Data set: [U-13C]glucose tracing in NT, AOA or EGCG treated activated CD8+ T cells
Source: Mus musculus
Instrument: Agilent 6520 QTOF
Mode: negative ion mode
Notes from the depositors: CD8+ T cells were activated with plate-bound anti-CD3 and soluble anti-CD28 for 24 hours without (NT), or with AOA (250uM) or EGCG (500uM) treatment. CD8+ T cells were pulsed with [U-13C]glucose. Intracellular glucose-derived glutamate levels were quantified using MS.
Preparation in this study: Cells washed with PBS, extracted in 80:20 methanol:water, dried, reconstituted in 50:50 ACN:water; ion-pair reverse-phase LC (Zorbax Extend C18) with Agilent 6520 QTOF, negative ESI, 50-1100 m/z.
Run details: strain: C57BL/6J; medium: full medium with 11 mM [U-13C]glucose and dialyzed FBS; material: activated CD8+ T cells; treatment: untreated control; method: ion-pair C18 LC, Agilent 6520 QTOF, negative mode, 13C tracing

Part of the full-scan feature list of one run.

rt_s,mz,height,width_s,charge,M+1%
66,100.934,6.7e3,11,-,-
75,165.040,6.0e3,4,1,18
75,239.059,5.9e3,5,1,25
81,149.994,3.0e4,6,1,7
85,388.156,1.1e4,2,1,25
86,283.265,7.8e3,1,1,18
88,297.244,5.0e3,2,1,25
89,185.081,5.8e3,2,-,-
89,248.973,7.9e4,5,1,3
89,315.010,5.5e3,4,1,13
91,149.994,1.7e4,10,-,-
91,277.144,6.2e3,2,1,16
93,253.144,1.3e4,2,1,16
95,121.029,6.3e3,2,1,13
96,387.019,4.7e3,3,-,-
96,377.000,4.8e3,2,1,12
96,129.056,2.1e5,2,1,7
97,313.048,7.2e3,2,1,13
97,296.983,3.0e4,8,1,7
97,431.184,5.6e3,2,1,29
98,182.988,2.6e4,5,1,5
98,115.039,1.0e4,1,1,5
98,241.008,4.6e3,10,-,-
99,162.999,5.4e3,1,-,-
100,176.998,8.8e3,2,-,-
101,355.008,4.7e3,5,-,-
101,630.969,4.7e3,1,-,-
101,307.001,4.6e3,3,1,15
101,137.024,1.8e4,1,-,-
101,308.999,1.6e4,1,-,-
101,326.991,1.2e4,1,-,-
101,341.004,1.1e4,1,1,10
101,358.997,1.0e4,1,1,9
101,294.989,9.3e3,1,-,-
101,100.934,8.7e3,3,-,-
101,323.009,7.5e3,2,-,-
101,391.001,7.4e3,1,-,-
101,373.008,6.9e3,1,-,-
101,274.996,5.6e3,1,-,-
101,256.996,5.6e3,1,-,-
101,192.991,5.5e3,2,-,-
101,321.005,5.3e3,2,-,-
101,339.004,5.1e3,12,-,-
101,423.006,5.1e3,1,-,-
101,287.000,5.0e3,2,1,12
101,405.011,4.7e3,2,-,-
101,276.993,1.5e4,1,-,-
101,291.005,1.2e4,1,-,-
101,473.282,8.4e3,1,-,-
101,273.013,5.7e3,2,-,-
101,259.001,1.1e4,2,1,6
101,180.989,1.0e4,1,-,-
102,225.015,1.0e4,2,-,-
102,92.995,5.8e3,1,-,-
102,127.001,8.8e3,2,-,-
102,90.018,6.6e3,3,-,-
102,241.007,5.2e3,8,1,11
102,159.009,5.1e3,1,-,-
103,226.995,2.1e4,3,1,6
103,209.003,8.0e3,6,1,8
105,269.139,7.2e3,2,1,18
105,194.988,3.4e4,2,1,4
106,130.992,2.0e4,3,1,5
106,168.990,5.1e3,3,-,-
106,131.070,7.6e3,2,1,7
107,112.986,3.4e5,7,1,2
107,143.034,1.2e4,1,1,8
107,68.995,8.2e4,7,1,1
107,165.019,5.5e4,1,1,8
108,149.994,4.1e4,2,1,6
108,248.973,1.7e5,1,1,3
108,192.049,8.8e4,1,-,-
108,333.092,7.3e4,1,1,18
108,289.101,3.5e4,1,1,16
109,103.039,9.7e3,1,-,-
109,276.995,5.9e3,2,-,-
109,499.007,4.9e3,2,-,-
109,318.999,4.9e3,3,-,-
109,369.001,4.8e3,2,-,-
109,193.062,9.5e4,1,-,-
109,190.052,5.7e4,1,-,-
109,226.996,6.4e3,1,-,-
109,399.008,6.0e3,2,-,-
109,531.010,6.0e3,2,1,23
109,431.013,6.0e3,2,-,-
109,463.018,5.9e3,2,1,18
109,317.004,5.8e3,2,-,-
109,495.021,5.7e3,1,-,-
109,334.999,5.7e3,2,-,-
109,285.000,5.7e3,2,-,-
109,577.022,5.6e3,1,-,-
109,645.017,5.0e3,2,-,-
109,291.003,4.9e3,2,-,-
109,467.002,4.9e3,2,-,-
109,349.009,4.9e3,2,-,-
109,299.012,4.7e3,2,-,-
109,627.021,4.7e3,2,1,27
109,302.996,4.6e3,2,-,-
109,265.149,5.5e5,1,1,14
109,293.180,1.9e5,1,1,16
109,309.175,7.7e4,1,-,-
109,421.228,7.2e4,1,1,23
109,279.164,6.1e4,1,1,15
109,337.206,5.4e4,1,1,16
109,381.239,4.3e4,1,1,22
109,353.204,4.1e4,1,1,20
109,395.258,3.3e4,1,1,23
109,321.211,2.3e4,1,1,20
109,409.275,2.3e4,1,1,25
109,115.004,2.2e4,1,1,15
109,351.221,2.2e4,1,-,-
109,425.262,1.5e4,1,-,-
109,367.224,1.4e4,1,1,19
109,423.280,1.3e4,1,1,25
109,308.198,9.9e3,1,-,-
109,307.112,8.0e3,2,-,-
109,118.020,6.8e3,1,-,-
109,439.275,6.6e3,1,-,-
109,481.008,6.4e3,2,-,-
109,513.014,6.3e3,2,-,-
109,417.002,5.8e3,2,-,-
109,449.007,5.7e3,2,-,-
109,499.003,5.5e3,2,-,-
109,545.018,5.5e3,1,-,-
109,367.003,5.2e3,1,-,-
109,381.012,5.2e3,1,-,-
109,613.015,5.2e3,2,1,27
109,563.015,5.1e3,2,-,-
109,595.019,5.0e3,1,-,-
109,454.112,5.0e3,1,1,37
109,445.018,4.7e3,1,-,-
109,131.033,4.7e3,2,-,-
109,413.015,4.6e3,2,-,-
109,549.009,4.6e3,2,-,-
110,325.185,3.7e5,1,1,22
110,339.201,2.5e5,1,1,21
110,117.018,3.7e4,1,-,-
110,187.007,3.0e4,1,-,-
110,397.232,1.6e4,1,-,-
110,194.993,8.0e3,2,-,-
110,119.020,7.5e3,1,-,-
110,135.970,6.9e3,1,-,-
110,441.254,5.7e3,1,-,-
110,311.170,3.1e5,1,1,20
110,297.153,9.7e4,1,1,18
110,283.113,1.7e4,1,1,15
110,118.992,1.1e4,1,-,-
110,162.983,1.1e4,1,-,-
110,176.999,6.5e3,1,-,-
110,270.025,4.8e3,1,-,-
110,144.992,2.8e4,1,-,-
110,129.019,2.0e4,1,-,-
112,68.996,3.0e5,3,1,1
112,112.986,1.3e6,3,1,2
112,226.979,5.0e4,2,1,5
113,126.904,5.8e3,1,-,-
113,100.961,1.3e5,1,-,-
113,249.153,6.0e3,1,1,18
113,115.003,2.9e4,1,1,5
113,267.090,9.6e3,1,1,14
113,269.131,5.9e3,2,1,15
113,71.013,5.4e3,1,-,-
114,139.006,1.3e4,1,1,6
114,371.058,6.4e3,2,1,24
114,207.011,5.2e3,2,-,-
115,188.038,1.8e4,2,1,14
117,182.989,5.2e3,7,-,-
119,218.103,3.4e4,14,1,12
121,193.062,6.3e4,1,-,-
121,192.063,2.2e4,1,-,-
121,190.052,3.8e4,1,1,14
121,189.053,1.2e4,1,-,-
121,187.043,5.9e3,1,-,-
122,115.003,3.9e4,1,1,14
122,117.011,1.8e4,1,-,-
122,118.015,1.0e4,1,-,-
122,71.014,4.9e3,1,-,-
125,226.983,5.7e3,3,-,-
127,281.099,1.9e4,11,1,12
128,61.988,1.8e4,14,-,-
131,245.984,5.9e3,15,-,-
132,100.959,1.4e4,3,-,-
136,115.003,1.1e4,4,-,-
140,129.019,4.8e3,11,-,-
141,175.014,6.3e3,9,-,-
141,117.019,1.7e4,10,1,11
152,182.989,9.7e3,80,-,-
163,353.047,9.0e3,15,1,24
170,248.973,3.8e4,89,-,-
172,101.023,7.3e3,50,-,-
174,145.011,2.2e4,77,-,-
177,149.995,1.4e4,88,-,-
182,296.984,1.4e4,89,-,-
191,360.177,7.7e3,12,-,-
198,226.994,7.6e3,70,-,-
198,244.993,5.0e3,33,-,-
200,259.001,5.0e3,77,-,-
202,100.933,1.1e4,96,-,-
202,176.999,5.6e3,45,-,-
202,144.923,4.8e3,96,-,-
202,194.990,8.7e3,22,-,-
202,130.993,6.7e3,19,-,-
208,117.003,5.1e3,30,-,-
209,133.050,1.9e4,22,-,-
214,218.103,3.3e4,10,1,12
215,281.098,4.8e3,8,-,-
215,119.034,7.5e3,26,-,-
215,188.984,6.4e3,32,-,-
221,68.996,1.5e5,18,1,1
221,112.986,6.5e5,18,-,-
221,339.200,9.5e3,6,1,24
221,226.984,1.1e4,7,-,-
221,325.185,1.9e4,5,1,21
222,113.989,1.5e4,17,-,-
222,311.169,2.1e4,4,1,19
223,454.111,6.4e3,3,1,33
223,297.153,7.8e3,4,1,21
224,307.112,1.1e4,18,-,-
224,226.988,5.8e3,2,-,-
225,257.078,3.9e4,7,1,13
225,128.035,5.0e5,17,1,6
226,175.024,5.4e3,14,-,-
226,247.062,5.5e3,10,-,-
228,165.018,5.6e3,7,1,13
229,129.032,8.7e3,2,-,-
229,61.988,1.9e4,18,-,-
231,100.960,5.2e4,4,-,-
231,149.035,5.2e3,9,-,-
232,147.029,4.0e4,10,-,-
234,447.134,1.5e4,19,1,23
234,245.984,7.7e3,26,-,-
235,233.047,5.4e3,5,-,-
242,371.060,1.3e4,2,1,23
243,220.988,1.1e4,6,1,8
245,188.040,5.3e3,2,-,-
248,178.026,8.7e3,2,-,-
248,175.016,3.5e4,2,-,-
248,177.022,1.7e4,2,-,-
248,130.022,1.1e4,2,-,-
248,173.009,1.1e4,2,-,-
248,176.019,8.4e3,2,-,-
248,132.029,5.5e3,2,-,-
249,353.049,3.3e4,2,1,21
250,135.021,6.4e4,20,-,-
250,136.024,3.8e4,20,-,-
250,115.003,1.1e4,22,-,-
250,117.012,4.7e3,27,-,-
250,133.014,1.6e5,20,1,16
251,137.027,1.5e4,19,1,5
252,174.040,5.3e3,4,-,-
253,100.935,8.2e3,23,-,-
253,113.989,6.5e3,64,-,-
253,447.135,1.3e5,2,1,19
256,273.127,2.2e4,7,2,29
257,68.996,6.5e4,63,-,-
258,112.986,2.6e5,63,-,-
261,182.989,5.2e3,18,-,-
267,373.607,1.4e4,3,1,3
267,329.657,6.9e3,3,-,-
267,294.688,6.0e3,4,-,-
267,375.605,2.1e4,3,-,-
267,377.602,1.3e4,3,-,-
267,331.655,8.0e3,3,-,-
267,296.686,5.2e3,4,-,-
268,270.948,1.2e4,5,1,8
268,528.274,5.0e3,2,1,35
269,226.994,7.2e3,6,-,-
270,122.975,4.9e3,27,-,-
272,296.983,6.8e3,38,-,-
273,128.011,7.0e3,9,-,-
275,568.362,2.1e4,4,1,37
275,498.289,9.7e3,2,1,36
275,566.346,2.2e4,3,1,31
278,540.330,4.5e4,3,1,28
278,543.339,8.0e3,3,1,31
280,568.361,1.9e4,2,1,34
280,480.309,5.0e3,4,-,-
281,566.346,2.1e4,2,1,31
283,540.330,4.5e4,2,1,30
283,543.341,8.1e3,2,1,27
284,149.045,2.2e4,10,1,7
291,248.078,7.0e3,5,-,-
291,284.055,5.0e3,5,-,-
297,195.032,6.5e3,9,-,-
297,193.026,1.4e4,9,1,24
298,177.041,5.5e3,4,-,-
298,175.035,1.1e4,4,1,20
300,265.048,4.6e4,3,1,10
301,139.042,9.7e3,8,-,-
301,135.028,1.0e4,10,-,-
302,524.249,8.9e3,1,1,35
303,140.986,6.1e3,21,-,-
304,172.958,5.2e3,10,-,-
304,248.081,1.2e4,9,2,29
304,232.925,6.5e3,8,-,-
305,524.246,1.1e4,2,1,39
305,138.971,1.3e4,4,-,-
306,289.069,3.3e4,4,1,12
306,271.057,1.3e4,4,1,14
306,116.928,5.2e3,34,-,-
307,243.062,1.5e4,4,1,18
307,151.026,5.3e3,4,-,-
308,157.036,2.0e4,4,-,-
311,130.087,2.5e4,4,1,8
311,204.039,5.2e3,3,-,-
311,168.066,5.2e3,3,-,-
312,196.074,7.6e3,2,-,-
312,124.991,6.0e4,4,1,4
316,208.935,1.3e4,11,-,-
316,210.932,5.7e3,11,1,11
320,622.302,7.8e3,2,1,30
322,160.842,1.2e4,17,-,-
323,179.056,1.3e4,7,1,8
324,622.301,5.6e3,2,1,33
325,162.839,1.2e4,17,-,-
326,153.868,5.6e3,19,-,-
326,134.894,9.7e3,12,1,13
327,201.802,7.9e3,17,-,-
327,197.808,7.5e4,17,1,3
327,172.842,7.8e3,10,1,13
327,195.811,5.7e4,17,1,2
332,262.760,6.4e3,6,-,-
332,852.229,4.6e3,4,1,15
332,780.292,1.4e4,5,1,23
332,184.832,1.4e4,7,-,-
332,630.429,1.3e4,5,-,-
332,1002.092,1.2e4,5,1,20
332,778.296,1.1e4,5,1,25
332,856.224,6.9e3,4,1,13
332,478.568,6.6e3,5,-,-
333,108.902,1.9e5,7,-,-
333,110.900,1.4e5,7,-,-
333,256.768,2.1e4,5,-,-
333,330.701,2.0e4,6,-,-
333,260.763,1.9e4,6,-,-
333,408.629,1.6e4,5,-,-
333,406.632,1.6e4,5,-,-
333,558.493,1.4e4,5,-,-
333,336.694,1.4e4,5,-,-
333,706.359,1.3e4,5,-,-
333,554.498,1.2e4,5,-,-
333,708.357,9.1e3,5,-,-
333,410.627,8.9e3,5,-,-
333,1008.086,8.6e3,5,1,10
333,560.490,8.1e3,5,-,-
333,1000.096,7.4e3,5,-,-
333,702.364,6.5e3,5,-,-
333,710.354,5.3e3,5,-,-
333,776.298,5.2e3,5,1,23
333,332.699,3.9e4,5,-,-
333,334.696,3.2e4,5,-,-
333,258.766,3.1e4,6,-,-
333,112.897,2.8e4,7,-,-
333,482.562,2.1e4,5,-,-
333,556.496,1.8e4,5,-,-
333,480.565,1.8e4,5,-,-
333,484.560,1.5e4,5,-,-
333,1004.090,1.5e4,4,1,14
333,632.426,1.3e4,5,-,-
333,182.835,1.2e4,6,-,-
333,704.362,1.1e4,5,-,-
333,634.424,8.5e3,5,-,-
333,404.634,7.0e3,5,-,-
333,784.288,7.0e3,5,-,-
333,854.226,6.7e3,4,-,-
333,186.829,6.7e3,6,-,-
333,628.431,8.5e3,5,-,-
333,486.557,7.5e3,5,-,-
333,1227.888,4.8e3,4,1,25
334,197.808,1.1e4,2,-,-
334,195.811,8.7e3,2,-,-
334,199.805,4.6e3,3,-,-
335,134.894,1.5e4,3,1,12
336,955.978,5.1e3,3,1,24
336,112.986,7.8e4,5,-,-
337,118.931,9.2e3,4,-,-
338,1008.085,5.0e3,4,1,16
339,1006.086,7.2e3,3,-,-
339,1002.091,7.6e3,4,-,-
339,1004.089,8.7e3,4,-,-
339,704.363,5.9e3,4,-,-
339,1000.094,4.6e3,4,1,13
339,780.293,8.1e3,4,-,-
339,704.358,6.3e3,6,-,-
339,778.295,6.0e3,4,1,22
339,132.013,5.3e3,1,1,14
340,708.356,5.3e3,4,-,-
340,630.427,7.3e3,4,-,-
340,410.625,5.8e3,6,-,-
340,482.561,1.2e4,5,-,-
340,634.421,5.1e3,5,-,-
341,408.628,1.0e4,6,-,-
344,174.839,7.6e3,8,-,-
345,172.842,7.2e3,9,-,-
347,201.802,7.1e3,8,-,-
347,160.842,1.2e4,9,1,5
347,195.811,5.1e4,8,1,2
347,199.805,3.2e4,8,-,-
348,197.808,6.5e4,8,-,-
348,162.839,1.2e4,8,1,5
